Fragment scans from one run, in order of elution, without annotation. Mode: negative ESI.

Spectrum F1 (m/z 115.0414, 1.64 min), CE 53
52.464 86
60.321 89
65.935 92
78.176 83
78.650 88
78.983 90
112.372 94
115.042 999

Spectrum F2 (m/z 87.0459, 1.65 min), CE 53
50.733 15
55.813 16
57.518 15
69.035 98
77.308 18
84.657 17
87.046 999

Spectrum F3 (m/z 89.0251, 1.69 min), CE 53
71.014 34
87.009 15
89.025 999

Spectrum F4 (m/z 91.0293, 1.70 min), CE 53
55.433 38
62.362 40
73.864 54
78.698 47
91.029 999

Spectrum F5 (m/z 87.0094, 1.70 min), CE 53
57.082 207
69.035 655
81.084 236
87.009 999

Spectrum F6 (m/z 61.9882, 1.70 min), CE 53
61.988 999

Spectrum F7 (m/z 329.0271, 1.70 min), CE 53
57.976 44
79.031 54
79.958 225
134.063 61
135.066 91
146.050 112
146.061 63
147.053 137
147.066 73
161.073 552
162.077 999

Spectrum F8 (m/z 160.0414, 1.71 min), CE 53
51.008 42
65.986 42
82.989 54
131.039 121
132.047 57
160.042 999

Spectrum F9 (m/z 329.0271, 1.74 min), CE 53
70.068 48
79.958 114
81.953 62
91.973 50
134.063 132
146.050 196
161.073 999
163.079 81
318.791 66

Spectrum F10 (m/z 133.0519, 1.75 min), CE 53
68.102 361
72.993 999
73.997 487
75.009 727
79.958 448
112.069 388

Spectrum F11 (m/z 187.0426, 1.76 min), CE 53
91.975 74
107.052 95
115.022 999
123.063 69
187.043 979

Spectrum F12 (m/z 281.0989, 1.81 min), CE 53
61.988 695
66.035 999
81.954 632
91.973 354
164.139 319
244.860 393
252.165 433

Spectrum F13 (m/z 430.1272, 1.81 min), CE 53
226.334 340
264.780 376
264.808 400
430.128 999

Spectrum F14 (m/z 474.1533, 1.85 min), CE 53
89.025 999
165.992 164
201.030 147
417.101 188

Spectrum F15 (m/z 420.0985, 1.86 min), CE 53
79.887 240
91.972 577
91.978 559
94.900 232
114.972 276
214.038 289
420.100 999

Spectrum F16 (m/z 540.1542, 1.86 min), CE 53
79.958 831
80.109 789
90.093 849
101.899 885
163.001 925
183.166 958
252.013 999

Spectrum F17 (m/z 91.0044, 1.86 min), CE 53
50.532 783
59.092 780
60.463 737
63.254 843
65.648 999
67.374 848
67.659 872
74.633 946

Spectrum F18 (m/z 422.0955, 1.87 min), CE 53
53.310 304
91.975 999
102.891 390
125.441 402
130.236 413
186.720 458
422.095 976

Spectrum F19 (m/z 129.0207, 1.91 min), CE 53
85.030 999
91.976 239
101.026 410
129.021 407

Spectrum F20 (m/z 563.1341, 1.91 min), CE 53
69.984 263
75.025 254
79.958 499
91.974 420
119.051 510
121.031 999
177.042 272
178.151 296
250.190 266
321.044 952
475.269 316

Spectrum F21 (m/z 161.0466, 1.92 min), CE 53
50.966 171
71.969 176
87.009 999
91.976 226
143.817 250
161.045 293

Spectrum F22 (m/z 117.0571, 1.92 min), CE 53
71.050 917
73.030 978
99.927 980
117.057 999

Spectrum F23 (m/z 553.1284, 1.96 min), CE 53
91.975 754
135.038 819
217.193 817
221.822 760
223.170 764
225.065 923
283.075 999

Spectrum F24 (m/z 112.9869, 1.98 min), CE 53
52.265 165
53.024 169
53.196 156
58.077 176
61.626 161
68.386 180
68.996 999
72.867 162

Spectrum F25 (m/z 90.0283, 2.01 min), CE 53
56.047 14
72.017 23
81.869 21
88.013 22
90.028 999

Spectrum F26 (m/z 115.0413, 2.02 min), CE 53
57.013 837
57.017 907
81.359 999
88.769 812

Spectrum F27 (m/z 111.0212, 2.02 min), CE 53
53.518 43
53.632 52
56.369 50
79.958 84
111.022 999

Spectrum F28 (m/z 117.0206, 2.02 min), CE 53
62.600 42
73.030 432
74.033 999
100.013 110
114.679 45

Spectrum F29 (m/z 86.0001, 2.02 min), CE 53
51.973 141
52.965 143
57.712 141
62.570 162
86.000 999

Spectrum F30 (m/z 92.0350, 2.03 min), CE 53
51.405 301
51.643 217
54.884 287
58.255 253
73.492 271
85.670 275
87.802 266
92.035 999

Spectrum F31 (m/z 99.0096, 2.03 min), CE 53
50.554 294
50.767 318
60.605 331
60.798 319
74.591 359
81.182 354
99.010 999

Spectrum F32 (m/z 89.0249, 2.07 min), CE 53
71.014 24
87.009 17
89.025 999

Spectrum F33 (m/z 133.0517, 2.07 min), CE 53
71.014 188
71.075 92
72.993 263
75.009 219
126.878 126
133.052 999

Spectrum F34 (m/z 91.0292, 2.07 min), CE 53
64.333 126
86.781 115
91.029 999

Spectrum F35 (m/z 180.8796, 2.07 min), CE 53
57.975 999
59.971 92
91.976 48
116.936 191
122.106 43
159.819 46
180.879 221

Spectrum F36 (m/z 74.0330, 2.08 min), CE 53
52.254 196
70.771 242
74.033 999

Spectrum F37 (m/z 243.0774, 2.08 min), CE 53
76.084 274
79.958 374
80.966 258
93.856 282
115.894 284
142.068 999
151.803 240
162.070 348
163.078 470
181.097 280

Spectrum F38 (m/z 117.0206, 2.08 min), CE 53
57.772 365
72.161 540
72.433 442
73.030 693
75.034 999
78.418 561
86.643 438
111.585 477

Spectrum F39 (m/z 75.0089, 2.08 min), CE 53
60.109 124
75.009 999

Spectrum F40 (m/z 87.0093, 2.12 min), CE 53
57.471 505
65.165 512
73.528 521
87.009 999

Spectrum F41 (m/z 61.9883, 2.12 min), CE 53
61.988 999

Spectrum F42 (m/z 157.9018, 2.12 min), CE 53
57.976 544
91.976 52
99.927 999
131.923 57
157.902 203

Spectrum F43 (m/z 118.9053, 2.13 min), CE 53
63.352 718
83.676 805
93.855 744
99.164 999
100.936 702

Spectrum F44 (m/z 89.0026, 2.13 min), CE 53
71.014 999
87.009 791

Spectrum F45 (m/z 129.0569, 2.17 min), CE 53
50.352 719
51.426 746
55.396 838
59.463 875
100.392 999
114.791 956

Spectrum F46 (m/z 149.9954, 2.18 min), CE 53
81.199 256
90.679 286
91.975 410
103.814 292
106.006 503
149.995 999

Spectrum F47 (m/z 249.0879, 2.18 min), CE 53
58.058 559
61.924 657
68.895 593
79.958 999
120.047 989
187.088 830
249.085 725

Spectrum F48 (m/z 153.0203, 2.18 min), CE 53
79.958 184
91.975 159
95.019 103
108.023 999
109.031 296
134.145 113
153.021 206

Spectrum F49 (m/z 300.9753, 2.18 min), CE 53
79.958 295
80.966 233
83.882 142
101.041 999
171.085 186
183.046 507
300.976 622

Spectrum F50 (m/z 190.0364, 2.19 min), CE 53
63.743 476
64.780 465
100.042 999
114.401 488
120.824 581
123.381 543
128.037 687
154.589 577

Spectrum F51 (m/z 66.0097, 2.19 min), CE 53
57.308 38
66.010 999

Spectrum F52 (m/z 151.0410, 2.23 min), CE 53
54.320 222
55.081 200
82.040 269
88.280 216
90.175 220
107.051 999
139.682 314

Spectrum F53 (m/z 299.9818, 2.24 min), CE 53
53.041 259
79.958 374
80.966 361
102.044 658
184.050 740
234.141 312
260.049 343
299.981 999

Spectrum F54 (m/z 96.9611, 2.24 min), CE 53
50.768 20
54.535 20
59.809 17
72.256 23
74.840 23
79.958 278
96.961 999

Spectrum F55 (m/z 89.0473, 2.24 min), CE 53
71.014 999
72.993 169
87.009 713

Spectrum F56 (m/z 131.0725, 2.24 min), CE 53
78.944 428
85.066 673
121.105 386
131.073 999

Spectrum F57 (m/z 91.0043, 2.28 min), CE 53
67.582 999

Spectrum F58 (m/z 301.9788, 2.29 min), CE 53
79.958 565
80.966 179
91.976 185
101.041 528
102.044 800
129.097 168
184.049 994
301.978 999

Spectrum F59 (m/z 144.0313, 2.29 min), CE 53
91.971 419
91.976 999
117.157 327

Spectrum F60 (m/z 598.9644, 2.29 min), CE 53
91.973 811
101.040 930
298.976 999
323.914 778
439.271 939

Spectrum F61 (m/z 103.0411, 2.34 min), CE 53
57.034 773
59.014 856
73.029 286
103.041 999

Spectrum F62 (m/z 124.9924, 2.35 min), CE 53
79.958 227
96.961 999
124.993 229

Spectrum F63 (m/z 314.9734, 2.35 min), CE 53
68.998 356
71.887 176
79.958 340
100.991 177
101.041 198
171.046 458
199.041 395
235.017 215
243.042 195
293.906 195
314.974 999

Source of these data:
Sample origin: Rattus norvegicus
Acquired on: Thermo Q Exactive Orbitrap
Time: 3 weeks treatment
Treatment: vehicle (saline)
Health: control (group housed)
Material: serum
Sample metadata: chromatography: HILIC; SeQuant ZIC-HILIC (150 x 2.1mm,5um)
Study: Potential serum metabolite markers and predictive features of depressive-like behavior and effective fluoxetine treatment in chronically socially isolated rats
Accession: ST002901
